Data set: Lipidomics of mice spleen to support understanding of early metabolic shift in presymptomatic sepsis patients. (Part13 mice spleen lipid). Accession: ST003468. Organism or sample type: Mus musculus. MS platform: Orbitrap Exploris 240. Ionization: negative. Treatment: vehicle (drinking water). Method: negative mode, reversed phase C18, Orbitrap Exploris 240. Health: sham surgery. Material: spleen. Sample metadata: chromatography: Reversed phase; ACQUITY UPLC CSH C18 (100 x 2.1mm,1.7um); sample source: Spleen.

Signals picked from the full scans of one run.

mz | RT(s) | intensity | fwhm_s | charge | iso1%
461.116 | 191 | 2.6e5 | 21 | - | -
859.459 | 191 | 1.9e5 | 5 | 1 | 62
585.136 | 191 | 1.5e5 | 8 | - | -
857.462 | 191 | 1.4e5 | 5 | - | -
492.194 | 191 | 6.2e5 | 8 | 1 | 30
597.079 | 191 | 2.7e5 | 4 | 1 | 59
519.104 | 191 | 1.3e5 | 3 | - | -
486.159 | 192 | 3.9e5 | 3 | 1 | 21
505.172 | 192 | 2.4e5 | 3 | - | -
480.170 | 192 | 2.1e5 | 3 | - | -
785.093 | 192 | 1.3e5 | 3 | - | -
522.136 | 193 | 6.8e5 | 3 | 1 | 31
493.242 | 193 | 3.9e5 | 4 | - | -
541.148 | 193 | 3.0e5 | 4 | - | -
543.145 | 193 | 2.1e5 | 3 | - | -
709.096 | 193 | 1.8e5 | 3 | - | -
516.147 | 193 | 1.8e5 | 3 | - | -
645.132 | 193 | 1.2e5 | 3 | - | -
755.077 | 193 | 1.4e5 | 3 | - | -
512.166 | 193 | 1.3e5 | 14 | - | -
684.060 | 194 | 8.7e5 | 3 | - | -
567.088 | 194 | 4.2e5 | 3 | 1 | 58
593.122 | 194 | 2.4e5 | 4 | - | -
668.136 | 194 | 1.7e5 | 3 | - | -
674.128 | 195 | 9.5e5 | 4 | 1 | 56
676.028 | 195 | 6.6e5 | 5 | 1 | 41
463.095 | 195 | 3.7e5 | 4 | 1 | 30
697.047 | 195 | 1.8e5 | 4 | - | -
321.904 | 195 | 1.3e5 | 10 | - | -
735.996 | 195 | 8.4e5 | 3 | 1 | 62
1200.192 | 195 | 2.4e5 | 3 | 1 | 99
1203.187 | 195 | 2.2e5 | 3 | - | -
706.011 | 195 | 1.8e5 | 5 | - | -
594.122 | 195 | 1.7e5 | 3 | - | -
714.042 | 195 | 1.4e5 | 5 | - | -
668.033 | 196 | 9.3e5 | 3 | 1 | 51
1124.187 | 196 | 8.1e5 | 3 | 1 | 86
598.130 | 196 | 7.3e5 | 4 | 1 | 42
607.137 | 196 | 7.1e5 | 4 | 1 | 54
203.087 | 196 | 6.6e5 | 5 | - | -
720.010 | 196 | 5.8e5 | 4 | 1 | 55
623.108 | 196 | 4.7e5 | 4 | 1 | 29
678.061 | 196 | 4.7e5 | 4 | 1 | 33
625.030 | 196 | 3.8e5 | 3 | - | -
491.089 | 196 | 3.2e5 | 3 | - | -
203.074 | 196 | 2.7e5 | 5 | - | -
201.071 | 196 | 2.5e5 | 3 | - | -
701.086 | 196 | 2.0e5 | 3 | - | -
627.028 | 196 | 1.9e5 | 3 | - | -
618.057 | 196 | 1.8e5 | 3 | 1 | 61
880.263 | 196 | 1.7e5 | 5 | - | -
702.085 | 196 | 1.5e5 | 4 | - | -
606.140 | 196 | 1.5e5 | 4 | - | -
227.491 | 196 | 1.4e5 | 5 | - | -
697.974 | 196 | 1.3e5 | 3 | - | -
649.131 | 197 | 8.5e5 | 3 | 1 | 54
693.034 | 197 | 7.4e5 | 4 | 1 | 47
683.006 | 197 | 5.9e5 | 4 | 1 | 53
658.004 | 197 | 4.4e5 | 3 | 1 | 40
730.038 | 197 | 2.9e5 | 5 | 1 | 57
748.045 | 197 | 2.9e5 | 5 | - | -
695.111 | 197 | 1.8e5 | 3 | - | -
719.091 | 197 | 1.6e5 | 4 | - | -
738.016 | 197 | 2.9e5 | 3 | - | -
750.043 | 197 | 1.5e5 | 2 | - | -
848.058 | 197 | 1.4e5 | 6 | 1 | 74
745.117 | 198 | 1.5e5 | 4 | 1 | 72
746.046 | 199 | 3.6e5 | 5 | 1 | 49
494.106 | 199 | 1.4e5 | 11 | 1 | 29
219.845 | 199 | 6.5e5 | 26 | - | -
210.950 | 199 | 5.4e5 | 32 | - | -
256.955 | 199 | 4.3e5 | 32 | - | -
221.842 | 199 | 4.0e5 | 26 | - | -
502.138 | 199 | 1.9e5 | 12 | - | -
261.892 | 199 | 1.6e5 | 11 | - | -
263.889 | 199 | 1.3e5 | 30 | - | -
504.135 | 199 | 1.3e5 | 30 | - | -
731.066 | 200 | 3.1e5 | 3 | - | -
732.066 | 200 | 2.5e5 | 3 | 1 | 69
299.002 | 200 | 2.2e5 | 30 | - | -
935.109 | 200 | 2.2e5 | 4 | 1 | 78
229.874 | 200 | 1.5e5 | 30 | - | -
958.008 | 200 | 1.3e5 | 5 | 1 | 51
938.090 | 200 | 1.3e5 | 4 | 1 | 80
822.117 | 200 | 1.2e5 | 3 | 1 | 63
785.092 | 200 | 4.6e5 | 3 | 1 | 62
257.819 | 200 | 1.8e5 | 14 | - | -
255.822 | 200 | 1.7e5 | 13 | - | -
821.116 | 200 | 1.4e5 | 4 | - | -
717.105 | 201 | 4.8e5 | 3 | 1 | 69
797.962 | 201 | 3.8e5 | 3 | 1 | 51
671.099 | 201 | 3.6e5 | 3 | 1 | 64
787.067 | 201 | 3.2e5 | 3 | - | -
795.963 | 201 | 3.1e5 | 3 | 1 | 65
805.992 | 201 | 3.0e5 | 3 | 1 | 61
788.065 | 201 | 2.7e5 | 3 | 1 | 76
249.978 | 202 | 8.6e5 | 3 | - | -
235.926 | 202 | 8.2e5 | 3 | - | -
221.025 | 202 | 4.8e5 | 10 | 1 | 8
239.949 | 202 | 4.7e5 | 3 | - | -
